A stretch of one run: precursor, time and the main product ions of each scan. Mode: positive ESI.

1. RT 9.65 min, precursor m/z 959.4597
# m/z (Th) | abundance (%)
171.026 | 7
327.193 | 4
383.183 | 5
415.209 | 35
416.212 | 8
437.217 | 4
438.221 | 4
459.199 | 100
460.202 | 24
461.205 | 4
491.225 | 72
492.229 | 19
493.231 | 3
959.462 | 14

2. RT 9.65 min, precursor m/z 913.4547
# m/z (Th) | abundance (%)
171.026 | 8
327.193 | 4
383.182 | 3
415.209 | 26
416.213 | 7
437.216 | 2
459.199 | 78
460.203 | 21
461.205 | 3
491.225 | 100
492.229 | 27
493.231 | 5

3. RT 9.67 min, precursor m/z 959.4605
# m/z (Th) | abundance (%)
171.026 | 8
327.193 | 5
355.188 | 2
383.183 | 6
415.209 | 39
416.213 | 9
437.217 | 4
438.221 | 4
459.199 | 100
460.203 | 27
461.205 | 5
491.225 | 67
492.229 | 17
493.231 | 3
959.462 | 13

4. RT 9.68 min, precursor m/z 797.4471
# m/z (Th) | abundance (%)
137.132 | 6
139.039 | 14
177.054 | 4
177.163 | 8
179.070 | 23
191.179 | 3
205.086 | 10
295.081 | 4
329.211 | 100
330.214 | 24
373.201 | 4
375.217 | 15
376.219 | 4
395.183 | 4
419.207 | 7
423.237 | 7
437.217 | 43
438.220 | 9

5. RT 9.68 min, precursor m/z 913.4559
# m/z (Th) | abundance (%)
171.026 | 8
327.192 | 4
383.182 | 4
415.209 | 28
416.213 | 6
437.218 | 3
459.199 | 83
460.202 | 21
461.206 | 3
491.225 | 100
492.229 | 27
493.231 | 6

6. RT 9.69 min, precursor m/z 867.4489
# m/z (Th) | abundance (%)
171.026 | 12
327.193 | 5
405.228 | 4
413.194 | 6
415.209 | 30
416.212 | 8
427.209 | 9
437.217 | 4
441.225 | 6
445.220 | 80
446.223 | 18
459.199 | 87
460.202 | 25
461.205 | 4
491.225 | 100
492.228 | 31
493.231 | 6
651.292 | 4

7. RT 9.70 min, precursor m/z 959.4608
# m/z (Th) | abundance (%)
171.026 | 7
327.193 | 4
383.183 | 5
415.208 | 35
416.212 | 8
437.217 | 4
438.220 | 4
459.199 | 100
460.202 | 25
461.205 | 4
491.225 | 72
492.229 | 18
493.231 | 3
959.462 | 14

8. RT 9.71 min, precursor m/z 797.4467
# m/z (Th) | abundance (%)
137.132 | 6
139.038 | 13
177.163 | 7
179.070 | 20
191.179 | 4
205.085 | 8
295.082 | 4
329.211 | 100
330.214 | 22
373.201 | 3
375.216 | 23
376.220 | 5
395.183 | 5
397.199 | 4
419.206 | 7
423.237 | 9
437.217 | 38
438.220 | 10

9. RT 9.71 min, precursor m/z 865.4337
# m/z (Th) | abundance (%)
171.026 | 11
327.193 | 6
383.183 | 3
395.183 | 5
413.193 | 2
415.209 | 32
416.212 | 7
427.209 | 5
441.225 | 7
445.220 | 40
446.223 | 8
459.199 | 92
460.202 | 22
461.204 | 4
491.225 | 100
492.228 | 27
493.232 | 4
863.419 | 4

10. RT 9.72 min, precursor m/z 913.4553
# m/z (Th) | abundance (%)
171.026 | 9
327.194 | 5
383.183 | 4
415.209 | 29
416.212 | 7
437.216 | 3
459.199 | 86
460.202 | 23
461.205 | 4
491.225 | 100
492.229 | 29
493.231 | 5

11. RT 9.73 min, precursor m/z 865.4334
# m/z (Th) | abundance (%)
171.026 | 11
327.193 | 6
383.183 | 4
395.183 | 6
413.194 | 3
415.209 | 32
416.213 | 7
427.210 | 5
441.225 | 8
445.219 | 37
446.224 | 7
459.199 | 95
460.202 | 23
461.206 | 4
491.225 | 100
492.228 | 26
493.232 | 4
863.421 | 4

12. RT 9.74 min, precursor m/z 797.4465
# m/z (Th) | abundance (%)
137.132 | 8
139.039 | 13
177.054 | 4
177.163 | 8
179.070 | 25
191.179 | 4
205.086 | 9
329.211 | 100
330.214 | 23
373.200 | 4
375.216 | 26
376.220 | 6
395.182 | 8
397.198 | 5
419.206 | 7
423.237 | 11
437.217 | 41
438.221 | 10

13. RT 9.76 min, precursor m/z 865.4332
# m/z (Th) | abundance (%)
171.026 | 11
327.192 | 6
395.183 | 6
413.194 | 4
415.209 | 32
416.213 | 8
427.209 | 7
441.225 | 14
442.227 | 5
445.219 | 59
446.223 | 11
459.199 | 94
460.202 | 24
461.205 | 4
491.225 | 100
492.229 | 27
493.231 | 4
863.420 | 4

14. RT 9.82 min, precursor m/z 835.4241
# m/z (Th) | abundance (%)
171.026 | 10
327.192 | 7
329.209 | 5
397.199 | 5
405.228 | 6
413.193 | 9
415.209 | 32
416.213 | 8
427.209 | 23
428.213 | 9
445.219 | 11
459.199 | 91
460.202 | 21
463.228 | 5
491.225 | 100
492.228 | 25
493.230 | 4
835.425 | 5

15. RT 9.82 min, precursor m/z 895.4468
# m/z (Th) | abundance (%)
171.026 | 10
269.026 | 2
327.192 | 6
383.183 | 3
415.209 | 29
416.213 | 6
426.225 | 2
437.216 | 5
438.221 | 3
459.199 | 84
460.202 | 21
461.205 | 3
471.234 | 3
472.234 | 2
491.225 | 100
492.228 | 24
493.231 | 5
895.450 | 3

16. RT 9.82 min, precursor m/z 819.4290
# m/z (Th) | abundance (%)
172.984 | 3
329.210 | 4
363.157 | 4
395.183 | 14
396.186 | 3
397.199 | 100
398.201 | 22
399.204 | 4
405.228 | 3
415.208 | 3
427.210 | 3
441.224 | 4
442.228 | 2
445.221 | 6
459.199 | 7
491.224 | 8
492.228 | 3

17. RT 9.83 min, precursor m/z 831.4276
# m/z (Th) | abundance (%)
171.026 | 12
177.164 | 7
329.212 | 9
373.200 | 8
397.198 | 16
405.227 | 13
411.213 | 9
415.210 | 26
427.209 | 100
428.213 | 24
437.217 | 22
438.221 | 7
445.218 | 8
459.199 | 73
460.202 | 13
491.225 | 79
492.229 | 14
831.428 | 16

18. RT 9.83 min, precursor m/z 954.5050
# m/z (Th) | abundance (%)
137.132 | 5
171.026 | 5
177.163 | 8
271.169 | 4
295.080 | 8
387.180 | 6
415.209 | 22
416.212 | 5
419.206 | 26
420.210 | 6
437.216 | 100
438.220 | 24
439.223 | 5
459.198 | 61
460.202 | 17
486.269 | 11
491.225 | 45
492.229 | 12

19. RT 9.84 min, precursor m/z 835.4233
# m/z (Th) | abundance (%)
171.025 | 10
327.193 | 5
329.210 | 4
397.199 | 9
405.227 | 5
411.214 | 5
413.192 | 5
415.209 | 30
416.213 | 5
427.209 | 15
428.213 | 7
445.219 | 8
459.198 | 94
460.203 | 23
463.230 | 5
491.224 | 100
492.228 | 25
835.425 | 5

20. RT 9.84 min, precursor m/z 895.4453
# m/z (Th) | abundance (%)
171.026 | 10
327.192 | 5
383.183 | 4
415.208 | 31
416.211 | 7
437.216 | 7
438.219 | 3
459.199 | 90
460.201 | 21
461.204 | 4
471.234 | 5
491.224 | 100
492.228 | 27
493.232 | 5

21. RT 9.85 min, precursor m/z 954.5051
# m/z (Th) | abundance (%)
137.132 | 5
171.026 | 5
177.163 | 9
271.169 | 4
295.080 | 9
383.182 | 4
387.180 | 5
415.209 | 23
416.213 | 5
419.206 | 28
420.209 | 6
437.216 | 100
438.220 | 25
459.198 | 64
460.202 | 17
486.269 | 10
491.225 | 47
492.228 | 11

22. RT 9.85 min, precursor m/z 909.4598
# m/z (Th) | abundance (%)
171.026 | 8
327.193 | 5
383.183 | 4
415.209 | 34
416.212 | 6
437.216 | 4
438.219 | 3
441.224 | 8
442.227 | 3
459.198 | 91
460.202 | 19
461.204 | 3
491.224 | 100
492.228 | 21
493.230 | 3
909.460 | 5

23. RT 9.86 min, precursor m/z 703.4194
# m/z (Th) | abundance (%)
137.132 | 3
139.038 | 16
177.054 | 4
177.163 | 3
179.069 | 24
180.073 | 2
191.179 | 2
205.085 | 10
329.211 | 100
330.213 | 20
331.216 | 4
345.206 | 3
375.216 | 7

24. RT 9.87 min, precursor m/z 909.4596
# m/z (Th) | abundance (%)
171.026 | 9
327.192 | 5
355.187 | 2
383.182 | 5
415.209 | 31
416.212 | 7
437.216 | 4
438.220 | 3
441.225 | 10
442.227 | 3
459.198 | 95
460.202 | 23
461.205 | 4
491.224 | 100
492.228 | 21
493.229 | 4
909.460 | 8

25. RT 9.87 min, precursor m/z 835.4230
# m/z (Th) | abundance (%)
171.026 | 14
327.193 | 7
329.211 | 7
397.198 | 18
398.201 | 7
411.214 | 6
415.210 | 30
416.212 | 8
427.209 | 12
428.212 | 6
441.224 | 7
445.218 | 9
459.199 | 90
460.203 | 23
463.229 | 7
491.225 | 100
492.228 | 25
835.422 | 6

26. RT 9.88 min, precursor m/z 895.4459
# m/z (Th) | abundance (%)
171.026 | 10
327.193 | 6
415.209 | 32
416.210 | 8
427.208 | 5
437.217 | 6
458.212 | 5
459.199 | 76
460.204 | 21
461.205 | 6
471.236 | 6
475.229 | 5
491.224 | 100
492.228 | 20
493.232 | 5

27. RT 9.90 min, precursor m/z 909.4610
# m/z (Th) | abundance (%)
171.026 | 8
327.193 | 5
355.188 | 2
383.184 | 5
415.209 | 36
416.212 | 8
437.216 | 4
438.219 | 3
441.224 | 15
442.227 | 3
459.198 | 100
460.202 | 23
461.205 | 3
491.224 | 98
492.227 | 24
493.230 | 4
909.461 | 9

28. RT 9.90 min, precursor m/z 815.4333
# m/z (Th) | abundance (%)
329.211 | 2
395.183 | 6
397.198 | 44
398.202 | 9
409.199 | 12
410.200 | 3
411.212 | 2
427.209 | 2
441.224 | 100
442.228 | 27
443.231 | 4
459.198 | 4
491.224 | 4
815.434 | 6

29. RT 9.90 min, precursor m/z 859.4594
# m/z (Th) | abundance (%)
409.198 | 11
410.201 | 3
441.224 | 100
442.228 | 25
443.231 | 4
459.199 | 2
491.225 | 3
859.460 | 6

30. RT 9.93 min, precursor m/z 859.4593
# m/z (Th) | abundance (%)
409.198 | 11
410.201 | 3
441.224 | 100
442.228 | 26
443.230 | 4
859.460 | 7

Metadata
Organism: Ircinia (sponge)
Study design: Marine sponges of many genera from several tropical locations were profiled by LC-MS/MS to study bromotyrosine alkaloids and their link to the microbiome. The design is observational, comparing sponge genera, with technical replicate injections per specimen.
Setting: Solomon Islands
Method: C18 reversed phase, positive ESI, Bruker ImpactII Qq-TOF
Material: frozen sponge tissue
Extract: dichloromethane-methanol (1:1)
Project: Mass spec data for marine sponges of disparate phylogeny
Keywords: Marine sponge, Natural products
